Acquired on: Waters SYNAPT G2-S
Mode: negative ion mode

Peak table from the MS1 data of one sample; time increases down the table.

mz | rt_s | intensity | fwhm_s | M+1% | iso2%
365.139 | 624 | 1.1e3 | 49 | 20 | -
500.835 | 624 | 6.0e2 | 65 | - | -
280.898 | 624 | 4.8e2 | 93 | - | -
596.835 | 624 | 3.7e2 | 53 | - | -
209.079 | 624 | 3.4e2 | 57 | - | -
553.859 | 624 | 3.3e2 | 48 | - | -
142.929 | 624 | 3.1e2 | 128 | - | -
526.761 | 624 | 2.5e2 | 43 | - | -
721.767 | 624 | 2.5e2 | 36 | - | -
553.070 | 624 | 2.3e2 | 20 | - | -
381.229 | 624 | 2.0e2 | 28 | - | -
401.122 | 624 | 1.9e2 | 36 | - | -
605.870 | 624 | 1.7e2 | 40 | - | -
167.034 | 624 | 1.6e2 | 48 | - | -
469.898 | 627 | 3.9e2 | 81 | - | -
516.806 | 627 | 3.7e2 | 48 | - | -
804.720 | 627 | 3.3e2 | 48 | - | -
469.110 | 627 | 2.8e2 | 40 | - | -
390.782 | 627 | 2.4e2 | 57 | - | -
848.727 | 627 | 1.8e2 | 33 | - | -
574.770 | 627 | 1.4e2 | 35 | - | -
726.727 | 630 | 3.0e2 | 73 | - | -
238.814 | 630 | 2.9e2 | 73 | - | -
151.013 | 630 | 2.7e2 | 197 | - | -
756.734 | 630 | 2.5e2 | 28 | - | -
501.112 | 630 | 2.1e2 | 16 | - | -
212.911 | 635 | 9.9e2 | 98 | - | -
773.795 | 635 | 3.2e2 | 101 | - | -
789.772 | 635 | 3.1e2 | 52 | - | -
101.934 | 639 | 1.2e3 | 137 | - | -
510.880 | 639 | 4.5e2 | 126 | - | -
578.783 | 639 | 2.8e2 | 45 | - | -
830.670 | 639 | 2.6e2 | 28 | - | -
410.314 | 643 | 1.3e3 | 16 | - | -
145.924 | 643 | 8.1e2 | 93 | - | -
154.948 | 643 | 4.9e2 | 33 | - | -
327.126 | 643 | 3.4e2 | 45 | - | -
172.957 | 643 | 3.0e2 | 81 | - | -
146.922 | 643 | 3.0e2 | 35 | - | -
392.881 | 643 | 2.2e2 | 61 | - | -
166.955 | 643 | 1.7e2 | 43 | - | -
784.742 | 643 | 1.5e2 | 33 | - | -
558.798 | 647 | 4.5e2 | 109 | - | -
730.815 | 647 | 2.9e2 | 120 | - | -
258.916 | 647 | 2.7e2 | 32 | - | -
714.751 | 647 | 2.6e2 | 88 | - | -
168.030 | 647 | 2.5e2 | 45 | - | -
392.875 | 647 | 2.4e2 | 101 | - | -
756.820 | 652 | 1.1e3 | 60 | - | -
830.736 | 652 | 4.7e2 | 53 | - | -
170.944 | 652 | 4.7e2 | 105 | - | -
237.944 | 652 | 4.2e2 | 129 | - | -
263.960 | 652 | 2.6e2 | 68 | - | -
838.684 | 652 | 2.4e2 | 52 | - | -
141.924 | 655 | 5.1e2 | 88 | - | -
470.893 | 655 | 4.6e2 | 61 | - | -
209.081 | 655 | 3.4e2 | 28 | - | -
205.937 | 655 | 3.2e2 | 192 | - | -
674.857 | 655 | 2.9e2 | 84 | - | -
353.199 | 655 | 2.6e2 | 56 | - | -
686.738 | 655 | 2.3e2 | 43 | - | -
256.902 | 655 | 1.9e2 | 64 | - | -
580.908 | 655 | 1.6e2 | 28 | - | -
418.883 | 659 | 3.5e2 | 33 | - | -
191.056 | 659 | 1.6e2 | 28 | - | -
364.861 | 663 | 4.0e2 | 72 | - | -
328.808 | 663 | 3.4e2 | 98 | - | -
628.788 | 663 | 3.3e2 | 28 | - | -
605.875 | 667 | 2.5e2 | 56 | - | -
266.932 | 667 | 2.3e2 | 33 | - | -
263.878 | 667 | 2.3e2 | 28 | - | -
766.763 | 667 | 2.1e2 | 36 | - | -
808.743 | 667 | 1.3e2 | 45 | - | -
736.747 | 672 | 6.9e2 | 45 | 25 | 44
822.710 | 672 | 4.5e2 | 89 | - | -
134.061 | 672 | 3.3e2 | 174 | - | -
179.055 | 672 | 2.8e2 | 53 | - | -
185.006 | 672 | 2.0e2 | 68 | - | -
800.799 | 672 | 2.0e2 | 51 | - | -
144.045 | 672 | 1.9e2 | 49 | - | -
299.147 | 675 | 4.3e2 | 20 | - | -
181.976 | 675 | 3.4e2 | 149 | - | -
801.768 | 675 | 2.5e2 | 16 | - | -
832.738 | 675 | 2.5e2 | 40 | - | -
386.938 | 675 | 2.4e2 | 51 | - | -
376.948 | 675 | 2.3e2 | 48 | - | -
265.951 | 675 | 2.2e2 | 28 | - | -
280.898 | 680 | 4.3e2 | 40 | - | -
337.205 | 680 | 3.3e2 | 56 | - | -
794.704 | 680 | 3.3e2 | 68 | - | -
408.850 | 680 | 2.3e2 | 71 | - | -
836.757 | 680 | 2.1e2 | 56 | - | -
209.079 | 683 | 4.1e2 | 48 | - | -
406.855 | 683 | 3.8e2 | 81 | - | -
225.955 | 683 | 3.2e2 | 104 | - | -
489.275 | 683 | 3.1e2 | 41 | - | -
292.984 | 683 | 2.3e2 | 36 | - | -
265.874 | 683 | 2.3e2 | 36 | - | -
197.992 | 683 | 2.2e2 | 68 | - | -
833.719 | 683 | 1.7e2 | 36 | - | -
470.897 | 687 | 5.1e2 | 56 | - | -
789.761 | 687 | 4.3e2 | 77 | - | -
453.924 | 687 | 3.6e2 | 137 | - | -
492.813 | 687 | 2.0e2 | 36 | - | -
658.733 | 687 | 1.7e2 | 43 | - | -
112.051 | 687 | 1.7e2 | 36 | - | -
458.866 | 691 | 7.5e2 | 104 | - | -
406.852 | 691 | 3.9e2 | 141 | - | -
233.155 | 691 | 3.3e2 | 35 | - | -
757.825 | 691 | 3.1e2 | 161 | - | -
341.002 | 691 | 1.9e2 | 36 | - | -
814.690 | 691 | 1.7e2 | 28 | - | -
694.768 | 695 | 5.1e2 | 41 | - | -
138.020 | 695 | 4.2e2 | 197 | - | -
637.822 | 695 | 4.2e2 | 89 | - | -
309.172 | 695 | 3.7e2 | 28 | - | -
233.972 | 695 | 3.5e2 | 84 | - | -
835.766 | 695 | 3.1e2 | 36 | - | -
328.807 | 695 | 2.8e2 | 28 | - | -
748.825 | 695 | 1.9e2 | 64 | - | -
774.797 | 700 | 4.3e2 | 25 | - | -
621.845 | 700 | 3.2e2 | 101 | - | -
574.775 | 700 | 2.9e2 | 73 | - | -
114.934 | 700 | 2.1e2 | 49 | - | -
736.750 | 703 | 9.5e2 | 48 | - | -
544.825 | 703 | 4.4e2 | 136 | - | -
826.803 | 703 | 3.6e2 | 64 | - | -
364.861 | 703 | 3.2e2 | 25 | - | -
832.788 | 703 | 3.0e2 | 56 | - | -
532.790 | 703 | 2.2e2 | 53 | - | -
181.992 | 703 | 2.0e2 | 25 | - | -
237.036 | 703 | 1.7e2 | 33 | - | -
381.230 | 708 | 1.4e3 | 28 | 19 | -
824.802 | 708 | 1.1e3 | 84 | - | -
830.746 | 708 | 6.7e2 | 73 | - | -
313.167 | 708 | 5.2e2 | 28 | - | -
780.732 | 708 | 4.5e2 | 84 | - | -
187.097 | 708 | 3.4e2 | 89 | - | -
521.912 | 708 | 2.7e2 | 32 | - | -
728.717 | 708 | 2.6e2 | 73 | - | -
569.838 | 708 | 2.6e2 | 64 | - | -
360.973 | 708 | 2.2e2 | 61 | - | -
358.846 | 708 | 2.2e2 | 53 | - | -
326.189 | 708 | 2.1e2 | 45 | - | -
518.820 | 708 | 1.7e2 | 36 | - | -
402.906 | 711 | 5.2e2 | 36 | - | -
538.879 | 711 | 3.2e2 | 81 | - | -
213.038 | 711 | 3.0e2 | 141 | - | -
384.191 | 711 | 2.7e2 | 36 | - | -
763.764 | 711 | 2.3e2 | 60 | - | -
560.800 | 715 | 2.7e2 | 141 | - | -
807.783 | 715 | 2.5e2 | 68 | - | -
197.068 | 715 | 2.3e2 | 23 | - | -
626.787 | 720 | 7.3e2 | 117 | - | -
279.163 | 720 | 7.3e2 | 36 | - | -
390.880 | 720 | 4.6e2 | 28 | - | -
806.729 | 720 | 4.6e2 | 104 | 50 | -
712.747 | 720 | 4.3e2 | 45 | - | -
401.911 | 720 | 3.8e2 | 141 | - | -
752.725 | 723 | 5.7e2 | 144 | - | -
794.711 | 723 | 4.0e2 | 35 | 35 | -
805.747 | 723 | 3.6e2 | 89 | - | -
490.813 | 723 | 3.6e2 | 109 | - | -
798.713 | 723 | 2.9e2 | 28 | - | -
833.777 | 723 | 2.1e2 | 36 | - | -
386.937 | 723 | 2.1e2 | 53 | - | -
820.725 | 723 | 1.8e2 | 32 | - | -
417.887 | 728 | 4.2e2 | 36 | - | -
476.837 | 728 | 3.7e2 | 60 | - | -
512.921 | 728 | 3.1e2 | 61 | - | -
408.849 | 728 | 2.8e2 | 28 | - | -
821.728 | 728 | 2.7e2 | 73 | - | -
312.837 | 728 | 1.7e2 | 33 | - | -
321.173 | 731 | 1.1e3 | 28 | 23 | -
317.951 | 731 | 5.9e2 | 41 | - | -
470.891 | 731 | 4.2e2 | 41 | - | -
246.038 | 731 | 4.0e2 | 197 | - | -
653.794 | 731 | 2.9e2 | 20 | - | -
838.694 | 731 | 2.5e2 | 71 | - | -
766.760 | 731 | 2.2e2 | 20 | - | -
763.754 | 731 | 2.2e2 | 52 | - | -
389.159 | 731 | 1.9e2 | 28 | - | -
780.775 | 736 | 3.8e2 | 36 | - | -
518.815 | 736 | 3.4e2 | 81 | - | -
179.055 | 736 | 2.8e2 | 84 | - | -
822.718 | 736 | 2.8e2 | 28 | - | -
256.903 | 736 | 2.6e2 | 65 | - | -
228.885 | 736 | 2.0e2 | 76 | - | -
142.996 | 739 | 4.3e2 | 65 | - | -
538.886 | 739 | 4.0e2 | 20 | - | -
360.974 | 739 | 3.9e2 | 20 | - | -
790.774 | 739 | 3.6e2 | 23 | - | -
644.759 | 739 | 3.2e2 | 93 | - | -
844.750 | 739 | 3.0e2 | 40 | - | -
847.725 | 739 | 2.9e2 | 65 | - | -
673.861 | 739 | 2.4e2 | 68 | - | -
266.152 | 739 | 2.3e2 | 40 | - | -
782.729 | 739 | 1.8e2 | 56 | - | -
250.144 | 743 | 5.7e2 | 20 | - | -
383.190 | 743 | 3.9e2 | 32 | - | -
392.877 | 743 | 3.3e2 | 105 | - | -
341.002 | 743 | 3.3e2 | 68 | - | -
816.815 | 743 | 2.3e2 | 52 | - | -
818.748 | 743 | 2.0e2 | 25 | - | -
254.905 | 748 | 5.9e2 | 161 | - | -
338.866 | 748 | 3.3e2 | 100 | - | -
353.199 | 748 | 2.6e2 | 109 | - | -
684.725 | 748 | 2.0e2 | 23 | - | -
376.904 | 748 | 1.6e2 | 25 | - | -
322.892 | 751 | 9.3e2 | 63 | - | -
157.012 | 751 | 9.2e2 | 136 | - | -
104.954 | 751 | 4.9e2 | 76 | - | -
196.024 | 751 | 4.4e2 | 121 | - | -
323.167 | 751 | 3.9e2 | 96 | - | -
448.826 | 751 | 3.2e2 | 73 | - | -
808.739 | 751 | 2.7e2 | 45 | - | -
145.051 | 751 | 2.3e2 | 33 | - | -
296.872 | 751 | 2.0e2 | 84 | - | -
600.784 | 751 | 2.0e2 | 45 | - | -
197.991 | 751 | 1.9e2 | 52 | - | -
280.907 | 756 | 1.1e3 | 113 | - | -
220.954 | 756 | 4.1e2 | 60 | - | -
805.735 | 756 | 3.6e2 | 52 | - | -
182.920 | 756 | 3.5e2 | 56 | - | -
384.189 | 756 | 3.0e2 | 36 | - | -
136.040 | 756 | 2.5e2 | 84 | - | -
444.889 | 756 | 2.1e2 | 28 | - | -
366.869 | 756 | 1.4e2 | 33 | - | -
626.788 | 759 | 7.4e2 | 72 | - | -
170.943 | 759 | 5.2e2 | 89 | - | -
796.707 | 759 | 3.3e2 | 65 | - | -
128.035 | 759 | 3.2e2 | 161 | - | -
434.853 | 759 | 2.9e2 | 65 | - | -
838.683 | 759 | 2.9e2 | 53 | - | -
425.256 | 764 | 9.0e2 | 36 | - | -
183.011 | 764 | 7.8e2 | 57 | - | -
515.129 | 764 | 6.5e2 | 57 | - | -
569.831 | 764 | 4.5e2 | 52 | - | -
583.115 | 764 | 3.7e2 | 45 | - | -
154.947 | 764 | 3.3e2 | 76 | - | -
185.007 | 764 | 3.3e2 | 53 | - | -
353.216 | 764 | 3.3e2 | 36 | - | -
664.823 | 764 | 2.2e2 | 36 | - | -
683.049 | 764 | 2.2e2 | 28 | - | -
621.848 | 768 | 5.9e2 | 45 | - | -
447.142 | 768 | 5.8e2 | 43 | - | -
395.129 | 768 | 5.8e2 | 36 | - | -
642.761 | 768 | 5.2e2 | 72 | - | -
754.720 | 768 | 3.5e2 | 52 | - | -
225.059 | 768 | 3.4e2 | 36 | - | -
684.743 | 768 | 3.4e2 | 52 | - | -
224.998 | 768 | 2.6e2 | 113 | - | -
667.079 | 768 | 2.4e2 | 33 | - | -
463.116 | 768 | 2.3e2 | 33 | - | -
444.932 | 768 | 2.2e2 | 20 | - | -
239.068 | 771 | 5.0e2 | 56 | - | -
531.103 | 771 | 4.5e2 | 36 | - | -
491.357 | 771 | 4.2e2 | 144 | 41 | -
726.720 | 771 | 4.1e2 | 85 | - | -
615.062 | 771 | 3.5e2 | 45 | - | -
751.037 | 771 | 3.3e2 | 36 | - | -
263.877 | 771 | 2.6e2 | 89 | - | -
501.857 | 771 | 2.5e2 | 28 | - | -
843.743 | 771 | 2.2e2 | 53 | - | -
821.708 | 771 | 2.1e2 | 33 | - | -
165.041 | 771 | 2.1e2 | 65 | - | -
834.745 | 771 | 2.0e2 | 45 | - | -
377.160 | 776 | 1.0e3 | 25 | - | -
668.760 | 776 | 5.9e2 | 23 | - | -
271.063 | 776 | 4.3e2 | 113 | - | -
810.760 | 776 | 2.6e2 | 60 | - | -
728.719 | 776 | 2.2e2 | 32 | - | -
144.046 | 776 | 2.0e2 | 48 | - | -
165.979 | 779 | 9.6e2 | 109 | - | -
418.880 | 779 | 5.9e2 | 32 | - | -
485.882 | 779 | 3.8e2 | 35 | - | -
369.126 | 779 | 3.1e2 | 28 | - | -
213.015 | 784 | 9.8e2 | 109 | - | -
696.771 | 784 | 5.9e2 | 124 | - | -
121.029 | 784 | 5.1e2 | 76 | - | -
600.774 | 784 | 4.0e2 | 52 | - | -
350.893 | 784 | 3.8e2 | 166 | - | -
265.874 | 784 | 3.7e2 | 76 | - | -
351.220 | 788 | 1.1e3 | 32 | - | -
668.766 | 788 | 7.7e2 | 48 | - | -
738.746 | 788 | 5.5e2 | 28 | - | -
292.986 | 788 | 4.6e2 | 133 | - | -
263.959 | 788 | 2.1e2 | 40 | - | -
340.863 | 788 | 1.6e2 | 25 | - | -
432.855 | 792 | 1.0e3 | 96 | - | -
516.815 | 792 | 6.9e2 | 113 | - | -
820.711 | 792 | 6.8e2 | 76 | - | -
842.784 | 792 | 6.3e2 | 20 | - | -
212.912 | 792 | 5.5e2 | 20 | - | -
806.730 | 792 | 4.5e2 | 37 | - | -
266.934 | 792 | 4.2e2 | 68 | - | -
324.889 | 792 | 3.7e2 | 72 | - | -
823.760 | 792 | 3.2e2 | 24 | - | -
307.195 | 792 | 3.2e2 | 76 | - | -
569.842 | 792 | 3.1e2 | 28 | - | -
129.976 | 796 | 1.4e3 | 65 | - | -
610.815 | 796 | 1.3e3 | 20 | - | -
584.803 | 796 | 1.2e3 | 65 | - | -
842.773 | 796 | 1.1e3 | 25 | - | -
736.751 | 796 | 1.1e3 | 81 | - | -
678.801 | 796 | 1.0e3 | 33 | - | -
196.947 | 796 | 1.0e3 | 68 | - | -
830.746 | 796 | 9.5e2 | 25 | - | -
570.830 | 796 | 9.1e2 | 25 | - | -
832.790 | 796 | 9.0e2 | 17 | 61 | -
474.839 | 796 | 8.3e2 | 101 | - | -
542.827 | 796 | 7.7e2 | 72 | - | -
846.722 | 796 | 7.3e2 | 40 | - | -
654.788 | 796 | 7.1e2 | 28 | - | -
710.748 | 796 | 7.0e2 | 109 | - | -
764.757 | 796 | 6.9e2 | 12 | - | -
848.724 | 796 | 6.6e2 | 28 | - | -
816.773 | 796 | 6.4e2 | 17 | - | -
848.761 | 796 | 5.9e2 | 15 | - | -
364.867 | 796 | 5.6e2 | 96 | - | -
308.915 | 796 | 5.6e2 | 118 | - | -
730.810 | 796 | 5.6e2 | 20 | - | -
822.715 | 796 | 5.4e2 | 15 | - | -
662.827 | 796 | 5.2e2 | 33 | - | -
558.801 | 796 | 5.1e2 | 93 | - | -
780.735 | 796 | 5.1e2 | 61 | - | -
135.895 | 796 | 4.6e2 | 89 | - | -
460.863 | 796 | 4.1e2 | 93 | - | -
780.780 | 796 | 3.7e2 | 28 | - | -
748.785 | 796 | 3.5e2 | 73 | - | -
596.836 | 796 | 3.4e2 | 20 | - | -
197.963 | 796 | 3.2e2 | 33 | - | -
125.929 | 796 | 3.1e2 | 65 | - | -
814.774 | 799 | 1.4e3 | 17 | - | -
306.919 | 799 | 1.4e3 | 121 | - | -
622.843 | 799 | 1.3e3 | 20 | - | -
656.883 | 799 | 1.3e3 | 17 | - | -
694.774 | 799 | 1.2e3 | 20 | - | -
526.853 | 799 | 1.1e3 | 28 | - | -
778.736 | 799 | 9.6e2 | 53 | - | -
724.867 | 799 | 9.0e2 | 17 | - | -
680.798 | 799 | 8.6e2 | 17 | - | -
594.841 | 799 | 7.8e2 | 20 | - | -
442.892 | 799 | 7.8e2 | 20 | - | -
832.746 | 799 | 7.7e2 | 28 | - | -
128.959 | 799 | 7.0e2 | 65 | - | -
510.880 | 799 | 5.4e2 | 45 | - | -
612.813 | 799 | 4.8e2 | 81 | - | -
836.760 | 799 | 4.2e2 | 20 | - | -
146.923 | 804 | 1.1e3 | 20 | - | -
448.822 | 804 | 2.2e2 | 33 | - | -
132.868 | 808 | 1.4e3 | 17 | - | -
150.915 | 808 | 1.3e3 | 31 | - | -
344.863 | 808 | 1.2e3 | 12 | - | -
305.860 | 808 | 1.1e3 | 12 | - | -
102.934 | 808 | 7.6e2 | 25 | - | -
135.970 | 808 | 7.1e2 | 24 | - | -
129.936 | 808 | 6.5e2 | 12 | - | -
158.978 | 808 | 6.2e2 | 23 | - | -
136.863 | 808 | 5.2e2 | 20 | - | -
362.875 | 808 | 5.1e2 | 20 | - | -
268.868 | 813 | 1.2e3 | 16 | - | -
246.885 | 813 | 8.8e2 | 13 | - | -
245.067 | 813 | 8.0e2 | 16 | - | -
180.900 | 813 | 4.5e2 | 16 | - | -
156.893 | 813 | 3.5e2 | 36 | - | -
149.995 | 816 | 6.6e2 | 45 | - | -
265.827 | 816 | 4.7e2 | 15 | - | -
329.838 | 816 | 4.1e2 | 28 | - | -
279.857 | 816 | 3.6e2 | 36 | - | -
505.798 | 816 | 2.1e2 | 28 | - | -
246.074 | 821 | 1.3e3 | 20 | - | -
217.862 | 821 | 7.2e2 | 23 | - | -
443.831 | 821 | 6.6e2 | 28 | - | -
191.936 | 821 | 6.5e2 | 16 | - | -
135.902 | 821 | 6.2e2 | 28 | - | -
229.874 | 821 | 5.6e2 | 28 | - | -
206.972 | 821 | 5.0e2 | 44 | - | -
375.844 | 821 | 3.6e2 | 24 | - | -
231.870 | 821 | 3.5e2 | 52 | - | -
162.933 | 821 | 3.4e2 | 25 | - | -
407.818 | 821 | 3.2e2 | 39 | - | -
149.928 | 821 | 2.2e2 | 44 | - | -
523.774 | 821 | 2.2e2 | 43 | - | -
307.855 | 824 | 1.3e3 | 28 | 29 | 28
167.918 | 824 | 1.3e3 | 44 | - | -
263.866 | 824 | 1.0e3 | 33 | - | -
291.883 | 824 | 9.8e2 | 43 | - | -
350.857 | 824 | 8.5e2 | 36 | - | -
323.854 | 824 | 7.8e2 | 39 | - | -
218.868 | 824 | 7.4e2 | 33 | - | -
211.908 | 824 | 6.9e2 | 52 | - | -
185.884 | 824 | 6.1e2 | 31 | - | -
459.830 | 824 | 5.8e2 | 39 | - | -
618.784 | 824 | 5.5e2 | 36 | - | -
478.769 | 824 | 5.5e2 | 23 | - | -
391.842 | 824 | 4.9e2 | 48 | - | -
527.816 | 824 | 4.4e2 | 52 | - | -
148.900 | 824 | 4.3e2 | 28 | - | -
190.873 | 824 | 3.8e2 | 12 | - | -
